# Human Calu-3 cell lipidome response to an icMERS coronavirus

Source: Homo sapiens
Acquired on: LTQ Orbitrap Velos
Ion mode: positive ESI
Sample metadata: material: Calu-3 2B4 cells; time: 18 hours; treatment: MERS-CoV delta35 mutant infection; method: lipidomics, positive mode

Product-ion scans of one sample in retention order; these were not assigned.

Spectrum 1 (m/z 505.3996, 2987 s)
270.816 (76), 342.692 (71), 433.367 (100), 436.280 (63), 438.945 (81), 458.185 (71)

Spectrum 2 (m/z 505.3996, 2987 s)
283.141 (4), 377.378 (5), 381.266 (4), 409.145 (6), 415.352 (15), 417.398 (7), 431.347 (13), 445.434 (13), 446.372 (5), 447.547 (14), 461.436 (5), 463.440 (6), 469.533 (12), 486.532 (5), 487.488 (100), 488.467 (48), 497.305 (20)

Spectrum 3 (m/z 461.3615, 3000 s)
85.046 (22), 99.050 (29), 113.024 (9), 141.056 (56), 148.970 (16), 155.062 (55), 288.008 (5), 289.129 (100), 303.112 (87), 307.177 (29), 321.217 (19), 443.432 (9)

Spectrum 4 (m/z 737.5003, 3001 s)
184.061 (4), 551.505 (7), 639.472 (56), 676.815 (5), 678.877 (22), 679.561 (100), 719.616 (7)

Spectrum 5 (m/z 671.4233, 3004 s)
166.013 (8), 311.315 (12), 369.355 (8), 412.433 (7), 419.267 (7), 457.322 (7), 482.444 (6), 483.465 (6), 484.829 (9), 488.696 (9), 491.487 (11), 513.565 (7), 533.626 (7), 595.368 (18), 597.381 (6), 608.103 (7), 608.774 (11), 611.866 (38), 612.554 (34), 613.512 (80), 625.623 (10), 635.770 (18), 636.604 (9), 639.473 (9), 641.105 (7), 652.810 (7), 653.514 (100), 654.427 (43)

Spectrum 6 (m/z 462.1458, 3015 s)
121.860 (4), 147.066 (8), 149.045 (20), 341.017 (32), 342.018 (100), 345.920 (4), 359.027 (21), 360.029 (70), 430.090 (28)

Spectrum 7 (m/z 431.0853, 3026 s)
320.914 (6), 341.026 (15), 342.037 (13), 343.003 (100), 343.985 (4), 361.007 (14)

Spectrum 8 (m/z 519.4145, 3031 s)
179.225 (6), 389.869 (4), 393.345 (5), 447.412 (5), 459.453 (9), 461.506 (15), 474.451 (5), 477.331 (12), 483.435 (10), 501.500 (100), 513.664 (8)

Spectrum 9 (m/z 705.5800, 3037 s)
184.073 (100), 185.077 (27), 186.078 (13)

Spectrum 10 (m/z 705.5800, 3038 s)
183.997 (100), 184.983 (25), 185.991 (9), 686.646 (5), 687.659 (10)

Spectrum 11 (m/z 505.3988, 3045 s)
379.252 (7), 445.440 (15), 447.421 (15), 449.498 (9), 469.539 (6), 487.505 (100), 488.514 (32), 489.419 (5), 497.176 (20)

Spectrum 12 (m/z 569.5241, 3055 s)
205.193 (4), 238.037 (5), 244.165 (8), 253.172 (5), 317.225 (5), 330.148 (10), 388.704 (5), 430.230 (5), 440.451 (4), 460.655 (4), 471.446 (4), 487.478 (8), 492.852 (5), 494.597 (7), 497.279 (6), 509.502 (9), 510.594 (10), 511.568 (33), 513.499 (19), 514.603 (5), 519.871 (4), 526.374 (6), 533.550 (19), 550.425 (7), 551.553 (100), 552.600 (42), 553.642 (4), 560.754 (10)

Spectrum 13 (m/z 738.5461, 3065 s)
597.537 (100)

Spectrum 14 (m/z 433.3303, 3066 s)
85.020 (29), 99.101 (20), 123.096 (5), 127.019 (80), 141.020 (83), 149.000 (27), 208.986 (9), 210.904 (5), 275.190 (90), 289.089 (100), 293.087 (25), 307.144 (25), 318.999 (6), 320.864 (45), 322.968 (30), 335.357 (5), 375.391 (13), 377.381 (4), 397.309 (5), 415.371 (49), 416.271 (24)

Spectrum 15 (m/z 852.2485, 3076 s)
269.057 (21), 339.386 (18), 342.209 (12), 355.163 (25), 356.060 (16), 357.078 (19), 372.112 (13), 431.108 (15), 447.175 (20), 469.357 (10), 505.234 (13), 510.360 (11), 577.420 (10), 579.207 (10), 583.519 (11), 653.606 (66), 669.625 (22), 765.531 (20), 766.782 (23), 767.685 (48), 789.814 (11), 792.501 (51), 793.635 (100), 816.339 (31), 817.216 (98), 833.799 (25), 834.788 (25), 835.629 (16)

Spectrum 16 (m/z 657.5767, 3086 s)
233.170 (9), 317.361 (9), 351.354 (7), 354.238 (5), 359.107 (6), 381.231 (6), 412.434 (9), 418.226 (6), 488.356 (8), 500.425 (9), 511.438 (9), 530.010 (8), 537.716 (15), 557.383 (6), 558.053 (8), 573.396 (13), 575.630 (6), 598.699 (6), 599.593 (42), 600.827 (9), 601.835 (6), 610.503 (7), 612.583 (29), 613.531 (10), 615.534 (14), 628.355 (14), 639.756 (100), 640.688 (31)

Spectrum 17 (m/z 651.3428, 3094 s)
277.227 (8), 295.207 (76), 321.971 (38), 632.813 (7), 634.207 (100)

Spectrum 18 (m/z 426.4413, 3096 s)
109.101 (4), 396.421 (11), 408.420 (100)

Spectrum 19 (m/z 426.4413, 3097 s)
408.447 (100), 409.365 (12)

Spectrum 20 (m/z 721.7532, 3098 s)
184.073 (100), 185.077 (17), 186.078 (7), 368.389 (20)

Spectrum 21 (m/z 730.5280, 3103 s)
146.982 (100), 147.985 (10), 148.986 (8), 184.073 (30), 523.473 (5), 524.475 (17), 525.479 (37), 546.457 (10), 547.460 (30), 671.453 (7)

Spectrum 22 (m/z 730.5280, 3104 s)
183.994 (9), 546.548 (9), 547.559 (11), 669.639 (8), 670.603 (72), 671.520 (100)

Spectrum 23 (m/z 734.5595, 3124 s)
183.947 (100), 184.947 (27), 185.946 (11)

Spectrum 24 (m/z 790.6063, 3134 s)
184.073 (100), 185.077 (4), 605.545 (21), 649.523 (5), 692.461 (14)

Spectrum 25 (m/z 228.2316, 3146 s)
88.911 (2), 96.101 (2), 102.065 (2), 115.995 (1), 128.078 (16), 139.988 (4), 141.120 (2), 144.178 (2), 158.135 (7), 166.168 (6), 168.047 (10), 169.110 (2), 170.132 (5), 182.233 (4), 186.142 (5), 191.204 (1), 192.240 (5), 193.222 (8), 194.159 (1), 210.172 (32), 211.129 (19), 228.228 (100)

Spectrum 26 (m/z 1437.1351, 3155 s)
705.671 (67), 732.668 (100), 746.731 (9), 915.715 (100)

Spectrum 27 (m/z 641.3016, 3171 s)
249.295 (4), 267.245 (53), 340.047 (25), 622.445 (4), 624.232 (100)

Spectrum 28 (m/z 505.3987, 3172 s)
287.272 (4), 377.260 (5), 394.663 (6), 443.374 (6), 445.486 (8), 449.393 (11), 450.345 (5), 459.708 (6), 470.513 (6), 476.557 (4), 487.527 (100), 488.539 (35), 497.035 (23), 497.711 (4)

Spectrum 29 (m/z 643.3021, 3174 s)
267.232 (45), 268.283 (19), 269.274 (17), 339.987 (8), 341.047 (7), 342.021 (16), 624.119 (6), 625.712 (23), 626.347 (100)

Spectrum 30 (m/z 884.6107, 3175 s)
262.212 (12), 427.421 (17), 444.436 (14), 476.418 (45), 504.418 (27), 505.667 (14), 580.566 (17), 582.273 (15), 584.317 (14), 605.704 (22), 606.867 (14), 616.131 (17), 628.560 (36), 629.448 (15), 630.256 (21), 648.428 (14), 663.451 (11), 698.576 (29), 758.562 (14), 759.720 (16), 781.461 (19), 797.534 (30), 810.831 (22), 824.613 (100), 825.809 (10), 849.980 (23), 866.836 (69), 867.660 (18)
